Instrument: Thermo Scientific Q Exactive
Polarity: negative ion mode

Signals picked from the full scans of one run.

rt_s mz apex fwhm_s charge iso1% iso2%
799 171.957 8.5e4 57 - - -
799 140.963 7.5e4 52 - - -
799 234.975 7.4e4 73 - - -
799 123.858 7.3e4 43 - - -
799 535.153 6.9e4 13 - - -
799 400.131 6.7e4 11 - - -
799 356.171 6.0e4 41 - - -
799 145.061 5.9e4 25 - - -
799 416.096 5.9e4 17 - - -
799 378.136 5.4e4 13 - - -
799 293.028 5.1e4 34 - - -
799 302.118 5.0e4 20 - - -
799 256.085 4.8e4 27 - - -
799 202.033 4.6e4 26 - - -
799 317.129 4.4e4 20 - - -
801 334.063 4.4e5 23 - - -
801 174.008 2.4e5 26 - - -
801 220.995 1.7e5 76 - - -
801 394.114 1.6e5 17 - - -
801 176.009 1.1e5 23 - - -
801 190.037 1.1e5 30 - - -
801 476.117 8.2e4 16 - - -
801 376.110 7.1e4 20 - - -
801 252.978 5.7e4 36 - - -
801 236.879 4.6e4 37 - - -
801 183.004 4.4e4 98 - - -
801 341.094 4.3e4 21 - - -
802 260.062 2.1e5 26 - - -
802 148.906 8.6e4 85 - - -
802 237.109 7.9e4 14 - - -
802 214.038 7.6e4 24 - - -
802 105.955 5.5e4 63 - - -
802 441.193 4.8e4 11 - - -
803 212.834 2.6e5 26 - - -
803 385.130 1.4e5 16 - - -
803 305.078 1.2e5 16 - - -
803 136.040 7.8e4 142 - - -
803 316.052 6.3e4 23 - - -
803 157.050 5.7e4 93 - - -
803 350.122 5.6e4 14 - - -
805 73.029 5.0e5 135 - - -
805 149.944 2.1e5 145 - - -
805 338.004 1.0e5 16 - - -
805 246.041 8.5e4 16 - - -
805 171.066 7.9e4 37 - - -
805 123.945 7.3e4 10 - - -
805 125.944 5.4e4 24 - - -
805 202.987 4.9e4 43 - - -
805 440.101 4.8e4 11 - - -
805 249.016 4.3e4 11 - - -
805 75.029 4.2e4 23 - - -
806 214.833 2.4e5 23 - - -
806 203.868 1.3e5 71 - - -
806 205.867 1.2e5 53 - - -
806 103.956 1.2e5 72 - - -
806 285.120 9.9e4 10 - - -
806 162.068 8.9e4 11 - - -
806 165.019 8.4e4 27 - - -
806 100.040 4.9e4 14 - - -
806 178.985 4.2e4 60 - - -
808 116.035 8.3e4 97 - - -
808 100.004 7.0e4 107 - - -
808 125.854 5.1e4 29 - - -
808 161.045 4.9e4 16 - - -
809 217.835 1.7e5 96 - - -
809 221.030 1.1e5 30 - - -
809 369.993 7.3e4 23 - - -
809 112.999 4.7e4 97 - - -
809 74.988 4.6e4 83 - - -
811 247.989 1.1e5 38 - - -
811 216.830 7.3e4 24 - - -
811 174.954 5.6e4 78 - - -
811 125.035 5.4e4 129 - - -
811 401.102 4.7e4 23 - - -
811 130.051 4.3e4 62 - - -
812 215.837 4.4e5 88 - - -
812 196.994 4.0e5 65 - - -
812 202.028 2.6e5 69 - - -
812 160.025 1.0e5 9 - - -
812 173.957 8.8e4 56 - - -
812 74.045 8.5e4 17 - - -
812 182.009 5.2e4 7 - - -
813 154.947 4.4e5 75 - - -
813 195.088 2.9e5 9 - - -
813 232.979 1.8e5 66 - - -
813 232.013 1.2e5 13 - - -
813 232.924 1.0e5 53 - - -
813 216.036 1.0e5 13 - - -
813 156.027 6.9e4 11 - - -
813 137.035 6.8e4 119 - - -
813 199.055 6.3e4 10 - - -
813 147.029 6.2e4 20 - - -
813 94.030 6.0e4 67 - - -
813 190.003 6.0e4 13 - - -
813 155.947 5.5e4 23 - - -
815 358.043 9.1e4 29 - - -
815 342.065 6.5e4 29 - - -
815 282.057 4.6e4 26 - - -
816 92.975 1.8e5 96 - - -
816 334.177 1.8e5 10 1 18 -
